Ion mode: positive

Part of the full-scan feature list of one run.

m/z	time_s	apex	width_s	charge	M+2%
438.421	143	5.4e3	2	-	-
636.843	143	4.8e3	2	-	-
490.273	143	2.8e4	2	3	-
800.928	143	2.4e4	2	2	-
410.458	143	1.7e4	2	2	-
396.714	143	1.3e4	2	2	-
480.942	143	1.2e4	2	3	-
396.965	143	1.2e4	2	-	-
532.780	143	8.3e3	2	-	-
507.518	143	8.0e3	3	-	-
559.587	143	7.7e3	2	3	-
541.618	143	7.4e3	2	3	-
717.378	143	7.2e3	3	3	-
532.526	143	7.0e3	2	2	-
548.030	143	6.6e3	2	-	-
819.898	143	6.3e3	2	2	-
361.210	143	5.4e3	3	-	-
685.369	143	5.1e3	2	-	-
554.263	143	4.8e3	2	3	-
437.257	144	2.1e4	2	-	-
690.273	144	1.4e4	2	1	-
364.615	144	1.1e4	2	2	-
692.040	144	8.1e3	2	3	-
507.266	144	6.6e3	3	2	-
493.013	144	5.9e3	3	-	-
564.792	144	5.6e3	3	2	-
786.729	144	6.4e3	3	3	-
277.117	144	6.2e3	2	-	-
451.251	145	2.3e4	2	-	-
590.301	145	1.9e4	2	-	-
563.809	145	1.5e4	2	-	-
590.053	145	1.5e4	2	2	-
750.404	145	1.2e4	2	3	-
360.684	145	1.2e4	2	-	-
458.443	145	1.1e4	2	-	-
572.793	145	1.1e4	2	2	-
458.239	145	9.6e3	2	1	-
480.571	145	8.9e3	2	-	-
572.548	145	8.8e3	1	2	-
447.259	145	8.5e3	3	-	-
451.450	145	8.5e3	2	-	-
465.276	145	8.1e3	2	3	-
458.638	145	7.9e3	2	-	-
445.256	145	6.3e3	4	-	-
444.755	145	6.2e3	2	-	-
590.806	145	5.8e3	3	-	-
445.012	145	5.7e3	2	-	-
437.570	145	2.8e4	2	3	-
655.848	145	1.7e4	2	2	-
368.226	145	1.1e4	2	-	-
132.101	145	1.0e4	2	-	-
450.220	145	8.3e3	2	-	-
447.047	145	7.5e3	2	-	-
269.160	145	7.1e3	2	-	-
244.117	145	6.3e3	2	-	-
359.654	145	6.2e3	3	-	-
372.173	145	6.2e3	2	-	-
520.302	145	5.9e3	2	-	-
786.739	145	5.2e3	3	3	-
431.566	145	5.0e3	2	3	-
390.186	145	2.3e4	2	-	-
362.192	145	2.0e4	2	1	-
429.234	145	1.2e4	2	1	-
596.323	145	1.2e4	3	2	-
622.064	145	6.2e3	3	2	-
447.451	145	5.4e3	3	-	-
505.280	146	3.0e4	2	3	-
231.169	146	1.9e4	2	-	-
718.306	146	1.4e4	2	1	-
378.631	146	9.9e3	2	-	-
470.781	146	9.4e3	2	2	-
352.149	146	7.9e3	2	-	-
622.324	146	7.6e3	2	2	-
676.339	146	6.9e3	2	-	-
379.463	146	6.4e3	2	-	-
558.288	146	5.5e3	2	-	-
676.088	146	5.2e3	3	2	-
547.953	146	4.7e3	2	-	-
379.218	146	8.2e3	3	-	-
572.287	146	8.0e3	2	3	-
608.060	146	5.7e3	3	-	-
429.470	146	5.5e3	2	2	-
429.722	146	5.5e3	2	-	-
283.175	146	2.3e4	1	-	-
321.131	146	5.6e3	2	-	-
743.906	147	1.1e4	2	2	-
508.925	147	8.8e3	2	3	-
373.213	147	8.3e3	2	-	-
360.961	147	6.3e3	2	2	-
361.206	147	5.7e3	2	-	-
530.286	147	5.0e3	3	-	-
316.210	147	1.4e4	2	1	-
497.286	147	5.8e3	2	-	-
457.246	147	5.4e3	2	3	-
605.323	147	4.7e3	2	2	-
255.945	148	9.7e3	9	-	-
403.893	148	6.6e3	2	3	-
328.702	148	5.3e3	3	-	-
382.159	148	1.5e4	3	-	-
165.046	148	6.2e3	36	-	-
